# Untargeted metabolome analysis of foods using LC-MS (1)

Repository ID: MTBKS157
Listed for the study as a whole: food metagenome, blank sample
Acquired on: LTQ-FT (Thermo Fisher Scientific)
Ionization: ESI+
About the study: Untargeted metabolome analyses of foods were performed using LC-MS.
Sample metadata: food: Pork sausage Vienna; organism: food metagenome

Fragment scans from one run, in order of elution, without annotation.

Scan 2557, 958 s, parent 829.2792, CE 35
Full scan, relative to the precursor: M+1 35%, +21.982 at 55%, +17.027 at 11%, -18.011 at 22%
strong (>30%): 648.335 324.994 386.905 791.457 731.083 651.223 667.123 814.515
medium (5-30%): 289.085 427.105 792.755 670.767

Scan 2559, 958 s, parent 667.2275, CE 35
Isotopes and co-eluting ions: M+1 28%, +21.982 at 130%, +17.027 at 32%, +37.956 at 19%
strong (>30%): 649.026 325.048 527.333 650.180 486.774 429.156
medium (5-30%): 541.973 491.036 271.006 568.868 532.696 445.508
weak (<5%): 432.482

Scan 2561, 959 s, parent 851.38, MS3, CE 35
strong (>30%): 689.311 791.415 671.392
medium (5-30%): 527.297 509.287 347.140 629.325
weak (<5%): 833.369 730.967

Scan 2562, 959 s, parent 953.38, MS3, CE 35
strong (>30%): 893.408 791.291
medium (5-30%): 833.350 629.297 671.246 731.486 509.184
weak (<5%): 467.221 569.481

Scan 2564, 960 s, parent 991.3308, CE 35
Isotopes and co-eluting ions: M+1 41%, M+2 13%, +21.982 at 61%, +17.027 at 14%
strong (>30%): 930.874 952.977 851.116 493.434 824.485 916.095

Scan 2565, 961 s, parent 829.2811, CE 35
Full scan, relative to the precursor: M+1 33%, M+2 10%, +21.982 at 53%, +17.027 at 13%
strong (>30%): 711.359 811.036
medium (5-30%): 733.028 380.923 486.427 689.731
weak (<5%): 790.929

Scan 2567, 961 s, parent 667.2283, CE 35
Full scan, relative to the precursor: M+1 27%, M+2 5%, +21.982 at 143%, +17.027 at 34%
strong (>30%): 486.543 649.277 547.992
medium (5-30%): 569.009 325.134 527.354

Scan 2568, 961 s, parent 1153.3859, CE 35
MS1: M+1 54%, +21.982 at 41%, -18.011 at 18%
strong (>30%): 709.312 306.543 503.764

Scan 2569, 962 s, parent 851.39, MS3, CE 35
strong (>30%): 689.431 791.411 833.227
medium (5-30%): 527.316 365.106 509.194 671.393 347.069 275.229 437.368
weak (<5%): 528.586 569.185 509.867

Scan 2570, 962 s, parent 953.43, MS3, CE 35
strong (>30%): 893.437 791.416 833.410
medium (5-30%): 629.278 671.266 509.294 569.143 731.345
weak (<5%): 792.862 894.437 773.423 672.387

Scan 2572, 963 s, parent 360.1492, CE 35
strong (>30%): 325.009
medium (5-30%): 342.041 342.918
weak (<5%): 288.877

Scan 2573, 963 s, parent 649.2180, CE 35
strong (>30%): 529.556 515.264 551.064
medium (5-30%): 426.894 472.225 307.191

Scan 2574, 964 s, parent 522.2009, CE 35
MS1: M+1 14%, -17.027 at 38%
strong (>30%): 486.771
medium (5-30%): 325.131 360.197 513.316
weak (<5%): 477.528 424.070 306.897

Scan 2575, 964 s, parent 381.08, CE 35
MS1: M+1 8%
strong (>30%): 345.190 362.346 201.120 320.913 363.347 283.292 319.092 219.095
medium (5-30%): 284.943 254.757 263.026 265.099 280.699

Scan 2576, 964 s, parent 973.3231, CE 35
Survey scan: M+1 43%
strong (>30%): 909.447 689.307 694.098
medium (5-30%): 714.435

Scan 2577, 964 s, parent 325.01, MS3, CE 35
strong (>30%): 270.769 163.061
medium (5-30%): 289.124 242.794

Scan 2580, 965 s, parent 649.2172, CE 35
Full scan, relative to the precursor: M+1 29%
strong (>30%): 529.259 307.148
medium (5-30%): 559.267 270.971 556.326 486.475 504.541 613.389 591.889 551.289 325.020 289.116
weak (<5%): 380.448 536.915

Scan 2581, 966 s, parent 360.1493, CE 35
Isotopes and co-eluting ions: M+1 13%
strong (>30%): 325.009
medium (5-30%): 342.188 342.981
weak (<5%): 163.049 288.840

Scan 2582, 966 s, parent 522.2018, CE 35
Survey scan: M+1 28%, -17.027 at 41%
strong (>30%): 325.119 487.019 505.015 495.464
medium (5-30%): 483.565 298.321 442.252 252.990 503.923 360.230 385.291 375.395

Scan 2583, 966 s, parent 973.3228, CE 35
strong (>30%): 853.461 689.483 807.207

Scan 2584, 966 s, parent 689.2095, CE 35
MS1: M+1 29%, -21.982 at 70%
strong (>30%): 527.255 509.269 629.351 365.236 528.362
medium (5-30%): 347.218 510.265 630.326 366.327 671.409 348.209
weak (<5%): 467.203 529.350 569.395

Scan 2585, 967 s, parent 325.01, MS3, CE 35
strong (>30%): 162.650 288.925 145.009 271.017
medium (5-30%): 186.999 163.327 253.135 307.293 306.595 246.946
weak (<5%): 109.120 96.947 127.065

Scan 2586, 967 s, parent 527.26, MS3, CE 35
strong (>30%): 365.169 347.123 467.146
medium (5-30%): 366.173 468.122 509.342 348.159
weak (<5%): 305.254 223.338 203.038

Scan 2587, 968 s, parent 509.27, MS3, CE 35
strong (>30%): 347.118 348.378
medium (5-30%): 283.322 469.475 209.660
weak (<5%): 491.726

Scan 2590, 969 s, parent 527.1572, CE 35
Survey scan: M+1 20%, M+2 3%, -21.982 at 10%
strong (>30%): 365.267 347.155
medium (5-30%): 467.208 509.385 468.696 407.272
weak (<5%): 366.217 305.304 348.187 437.482

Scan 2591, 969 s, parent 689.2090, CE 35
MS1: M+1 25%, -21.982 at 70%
strong (>30%): 527.294 509.287 629.344 365.274 347.208
medium (5-30%): 467.360 528.437 366.295 671.221 510.251
weak (<5%): 630.349 407.265 672.200

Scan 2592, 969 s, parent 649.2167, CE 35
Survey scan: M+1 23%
strong (>30%): 529.357 527.294 395.041 629.151
medium (5-30%): 517.302 384.848 487.188 631.426 613.043 253.140 288.991 591.483
weak (<5%): 451.200

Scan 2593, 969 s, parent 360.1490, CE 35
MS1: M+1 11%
strong (>30%): 325.019
medium (5-30%): 343.059 342.149
weak (<5%): 300.259

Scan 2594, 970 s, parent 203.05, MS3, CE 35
strong (>30%): 143.021

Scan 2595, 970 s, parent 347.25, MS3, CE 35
strong (>30%): 317.151 329.280 203.084 185.022
medium (5-30%): 245.326 167.020

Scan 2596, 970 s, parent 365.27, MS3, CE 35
strong (>30%): 203.031 305.140 347.187
medium (5-30%): 245.002 306.279 185.134
weak (<5%): 335.031

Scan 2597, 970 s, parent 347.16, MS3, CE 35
strong (>30%): 184.962
medium (5-30%): 186.105 288.813 122.651

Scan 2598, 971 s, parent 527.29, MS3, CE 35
strong (>30%): 365.162 467.234 347.180
medium (5-30%): 509.262 305.296 407.299
weak (<5%): 329.467 185.068 365.870

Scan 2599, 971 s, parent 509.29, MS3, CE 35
strong (>30%): 347.201
medium (5-30%): 348.371

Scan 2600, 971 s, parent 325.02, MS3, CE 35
strong (>30%): 162.702 288.799 270.959
medium (5-30%): 144.964 148.393
weak (<5%): 252.750 108.656 122.261

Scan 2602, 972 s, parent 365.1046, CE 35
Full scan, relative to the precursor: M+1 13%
strong (>30%): 202.994 347.182 305.162 185.034
weak (<5%): 275.264 245.089

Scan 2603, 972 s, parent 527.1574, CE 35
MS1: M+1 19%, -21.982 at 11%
strong (>30%): 365.219 347.252 467.311
medium (5-30%): 509.180
weak (<5%): 305.063 366.167 306.314 468.284 348.187 407.389 329.054

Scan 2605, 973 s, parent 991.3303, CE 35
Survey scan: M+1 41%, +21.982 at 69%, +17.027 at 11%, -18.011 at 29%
strong (>30%): 705.327 896.200 833.733

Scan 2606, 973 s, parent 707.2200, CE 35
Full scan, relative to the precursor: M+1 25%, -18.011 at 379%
strong (>30%): 365.185
medium (5-30%): 671.216 689.013 682.429 690.065
weak (<5%): 559.703 669.129 582.311 429.377 550.811 498.868

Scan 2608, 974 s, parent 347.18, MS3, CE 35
strong (>30%): 317.209 185.049 203.049
medium (5-30%): 167.102

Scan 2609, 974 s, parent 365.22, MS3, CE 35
strong (>30%): 305.212 347.174 203.079
medium (5-30%): 245.065
weak (<5%): 303.024 275.305

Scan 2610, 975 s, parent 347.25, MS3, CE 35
strong (>30%): 185.044
medium (5-30%): 299.117 186.108 203.125 317.070 259.158 245.120
weak (<5%): 275.131 329.268

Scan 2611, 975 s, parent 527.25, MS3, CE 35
strong (>30%): 365.182 467.310 347.271
medium (5-30%): 348.241 305.148 437.372
weak (<5%): 468.005

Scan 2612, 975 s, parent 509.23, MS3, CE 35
strong (>30%): 347.165
weak (<5%): 419.104 305.516

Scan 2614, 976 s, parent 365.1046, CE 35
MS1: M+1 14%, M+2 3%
strong (>30%): 202.968 305.171 347.220 184.956
weak (<5%): 275.236

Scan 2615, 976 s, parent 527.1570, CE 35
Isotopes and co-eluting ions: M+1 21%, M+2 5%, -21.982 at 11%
strong (>30%): 365.210 347.105 467.271
medium (5-30%): 509.358 366.282
weak (<5%): 305.144 468.259 407.149 348.213

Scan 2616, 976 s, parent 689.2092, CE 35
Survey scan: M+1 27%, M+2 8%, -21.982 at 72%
strong (>30%): 527.278 509.278 629.374
medium (5-30%): 365.284 347.049 671.404 467.310 630.357
weak (<5%): 528.322 510.292

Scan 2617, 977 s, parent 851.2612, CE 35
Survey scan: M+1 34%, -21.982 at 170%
strong (>30%): 689.345 527.301 671.312 791.430 509.310
medium (5-30%): 690.377 629.282 792.352 347.128 731.285
weak (<5%): 365.297 672.409 467.241 528.437

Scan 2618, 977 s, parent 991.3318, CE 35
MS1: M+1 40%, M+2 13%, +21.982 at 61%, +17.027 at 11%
strong (>30%): 901.640 488.006 945.844 919.253

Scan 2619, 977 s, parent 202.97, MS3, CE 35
strong (>30%): 113.096 143.015

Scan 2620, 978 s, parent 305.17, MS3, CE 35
strong (>30%): 245.057 142.952

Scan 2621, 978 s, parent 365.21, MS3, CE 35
strong (>30%): 203.067 305.208 347.308
medium (5-30%): 166.586 185.091 143.295
weak (<5%): 317.207 348.213 275.379

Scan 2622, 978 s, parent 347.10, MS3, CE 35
strong (>30%): 185.103
medium (5-30%): 202.957 329.051

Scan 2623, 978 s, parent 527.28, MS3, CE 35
strong (>30%): 365.178 347.172 467.319
medium (5-30%): 510.102 305.168 366.097 407.220 468.484 509.476
weak (<5%): 348.154 449.320 203.191 184.975

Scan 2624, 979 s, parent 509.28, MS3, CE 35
strong (>30%): 347.225
medium (5-30%): 348.098

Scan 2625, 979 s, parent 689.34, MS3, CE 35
strong (>30%): 527.250 629.420 509.337
medium (5-30%): 365.211 347.228 528.380 467.426
weak (<5%): 611.505 510.435 671.297 569.473

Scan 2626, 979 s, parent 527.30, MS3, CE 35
strong (>30%): 365.220 467.530 509.060 407.324
medium (5-30%): 347.407 305.259

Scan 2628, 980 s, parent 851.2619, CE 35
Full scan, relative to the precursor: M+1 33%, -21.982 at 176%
strong (>30%): 689.300 791.299 527.220 671.322 509.291
medium (5-30%): 690.298 792.452 629.119 347.113 833.201 467.118 365.092
weak (<5%): 672.102 630.249

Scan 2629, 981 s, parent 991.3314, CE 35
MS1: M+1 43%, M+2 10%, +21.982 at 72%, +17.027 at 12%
strong (>30%): 563.049 386.439 315.428 851.653

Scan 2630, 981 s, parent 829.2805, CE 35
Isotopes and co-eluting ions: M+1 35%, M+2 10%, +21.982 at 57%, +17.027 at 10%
strong (>30%): 812.911 504.260 527.716 671.961 690.629 487.950 712.518 342.902 689.560 684.722 666.578 326.003
medium (5-30%): 649.784 432.275

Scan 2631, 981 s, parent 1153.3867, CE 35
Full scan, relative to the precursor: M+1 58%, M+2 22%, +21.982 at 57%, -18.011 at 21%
strong (>30%): 782.377

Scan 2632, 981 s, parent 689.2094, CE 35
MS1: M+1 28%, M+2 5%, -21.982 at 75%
strong (>30%): 527.260 509.203 528.330 629.364 365.254 510.264 630.354
medium (5-30%): 347.162 348.154 529.253 366.206 672.418
weak (<5%): 468.455 569.496

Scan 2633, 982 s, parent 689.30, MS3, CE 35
strong (>30%): 527.225 629.367
medium (5-30%): 467.575 508.960
weak (<5%): 365.438

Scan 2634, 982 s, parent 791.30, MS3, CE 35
strong (>30%): 731.331 629.326 671.405 509.381
medium (5-30%): 347.065 467.172 569.507 732.397 444.436
weak (<5%): 773.405 407.281 630.771 291.659

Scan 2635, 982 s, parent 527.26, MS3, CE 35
strong (>30%): 365.132 467.261
medium (5-30%): 347.077 366.225 509.406 468.215
weak (<5%): 348.043 408.235 437.503 510.289 407.087

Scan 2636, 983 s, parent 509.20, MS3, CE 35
strong (>30%): 347.149
medium (5-30%): 464.531

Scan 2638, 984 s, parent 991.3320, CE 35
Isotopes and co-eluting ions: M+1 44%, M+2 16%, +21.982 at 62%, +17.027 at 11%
strong (>30%): 711.252 548.992 851.184 339.989
medium (5-30%): 873.311 365.741 591.274

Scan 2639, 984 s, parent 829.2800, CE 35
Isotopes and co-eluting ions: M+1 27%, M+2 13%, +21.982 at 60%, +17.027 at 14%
strong (>30%): 365.237 486.578 591.231 689.406 730.958 610.864 810.656
medium (5-30%): 711.706 324.987 489.046 685.443 236.215

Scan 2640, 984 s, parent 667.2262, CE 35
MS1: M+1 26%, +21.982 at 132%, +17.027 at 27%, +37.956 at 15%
strong (>30%): 650.623 649.433 527.122
medium (5-30%): 471.556 549.141 645.131 569.122

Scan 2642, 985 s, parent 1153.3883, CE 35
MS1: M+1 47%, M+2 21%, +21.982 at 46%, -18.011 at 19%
strong (>30%): 309.965 454.330

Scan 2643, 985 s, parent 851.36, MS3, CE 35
strong (>30%): 689.381 791.364 671.405
medium (5-30%): 527.313 629.434 509.295 833.386 792.572 731.550 347.264
weak (<5%): 761.491 407.334 365.087

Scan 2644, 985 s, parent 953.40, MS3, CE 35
strong (>30%): 893.410 791.344
medium (5-30%): 833.551 629.363 731.253 671.238 832.948 467.300 892.794 732.361
weak (<5%): 509.225 894.271 346.990 935.537

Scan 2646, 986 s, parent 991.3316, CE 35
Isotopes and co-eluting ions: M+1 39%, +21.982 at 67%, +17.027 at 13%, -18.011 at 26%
strong (>30%): 819.844 873.185
medium (5-30%): 395.378

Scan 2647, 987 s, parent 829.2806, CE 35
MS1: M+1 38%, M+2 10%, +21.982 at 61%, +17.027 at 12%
strong (>30%): 591.437 711.238
medium (5-30%): 810.804 689.260 246.030 485.489 651.203 649.068

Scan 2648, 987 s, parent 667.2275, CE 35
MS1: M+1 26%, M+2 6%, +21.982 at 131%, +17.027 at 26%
strong (>30%): 527.307
medium (5-30%): 523.180 429.406 486.923 546.647 387.074 649.222
weak (<5%): 594.907 548.688 549.297 486.231

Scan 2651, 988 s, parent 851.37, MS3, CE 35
strong (>30%): 689.324 791.368 527.244 671.301
medium (5-30%): 509.265 833.505 731.361
weak (<5%): 365.178 629.510

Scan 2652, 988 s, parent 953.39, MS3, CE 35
strong (>30%): 893.481 791.279
medium (5-30%): 833.205 629.342 509.457 671.471 731.294 467.266
weak (<5%): 569.482

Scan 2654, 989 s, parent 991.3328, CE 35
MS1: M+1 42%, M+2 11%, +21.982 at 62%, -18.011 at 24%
strong (>30%): 738.112 954.079

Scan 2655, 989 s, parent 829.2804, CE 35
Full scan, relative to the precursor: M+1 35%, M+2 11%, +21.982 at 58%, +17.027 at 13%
strong (>30%): 689.365 711.230 651.022
medium (5-30%): 746.758 548.889 528.400 591.392 325.142

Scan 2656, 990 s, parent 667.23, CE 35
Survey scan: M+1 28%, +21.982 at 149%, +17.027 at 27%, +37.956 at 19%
strong (>30%): 527.318
medium (5-30%): 648.994 486.778 324.913 429.301 504.350 604.074
weak (<5%): 549.279 650.312 206.993 451.093

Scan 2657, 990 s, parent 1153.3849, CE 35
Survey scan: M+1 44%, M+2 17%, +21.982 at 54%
strong (>30%): 1117.639 1013.390

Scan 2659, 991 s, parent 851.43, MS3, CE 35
strong (>30%): 791.449 689.468 671.449 509.528 629.693
medium (5-30%): 670.679 569.622 598.273 311.004 792.816

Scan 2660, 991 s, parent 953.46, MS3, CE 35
strong (>30%): 893.325 791.392 833.345
medium (5-30%): 671.207 731.347 629.441
weak (<5%): 569.343 894.509 923.557

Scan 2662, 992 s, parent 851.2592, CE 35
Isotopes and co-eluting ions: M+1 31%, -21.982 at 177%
strong (>30%): 689.333 509.342 527.279 791.377 671.395
medium (5-30%): 629.333 347.112 792.436 690.330 833.277 365.151 672.327
weak (<5%): 731.381 510.432

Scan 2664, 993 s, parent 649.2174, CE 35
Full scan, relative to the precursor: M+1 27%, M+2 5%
strong (>30%): 529.152 325.030
medium (5-30%): 432.852 254.215 564.844

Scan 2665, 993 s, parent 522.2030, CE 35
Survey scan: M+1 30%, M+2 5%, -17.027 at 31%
strong (>30%): 486.719 504.820
medium (5-30%): 325.080 504.032 342.780
weak (<5%): 511.575 324.330 513.896 488.896 346.914 506.071 271.146 360.757

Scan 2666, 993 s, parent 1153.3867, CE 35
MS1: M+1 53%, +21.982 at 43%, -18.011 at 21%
strong (>30%): 918.770

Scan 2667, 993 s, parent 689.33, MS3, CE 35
strong (>30%): 527.285 629.273
medium (5-30%): 365.192 347.146 509.487 467.030 569.408 671.141 672.391
weak (<5%): 508.784 599.387 630.303

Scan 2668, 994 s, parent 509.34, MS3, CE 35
strong (>30%): 347.167
weak (<5%): 348.085 184.851 365.245

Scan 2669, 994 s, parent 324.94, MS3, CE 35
strong (>30%): 288.613 271.191 162.836 144.935 289.288 240.975
medium (5-30%): 252.972 99.207 229.158

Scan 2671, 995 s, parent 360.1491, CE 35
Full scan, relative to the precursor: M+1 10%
strong (>30%): 325.114
medium (5-30%): 342.932 342.092
weak (<5%): 162.859 289.024
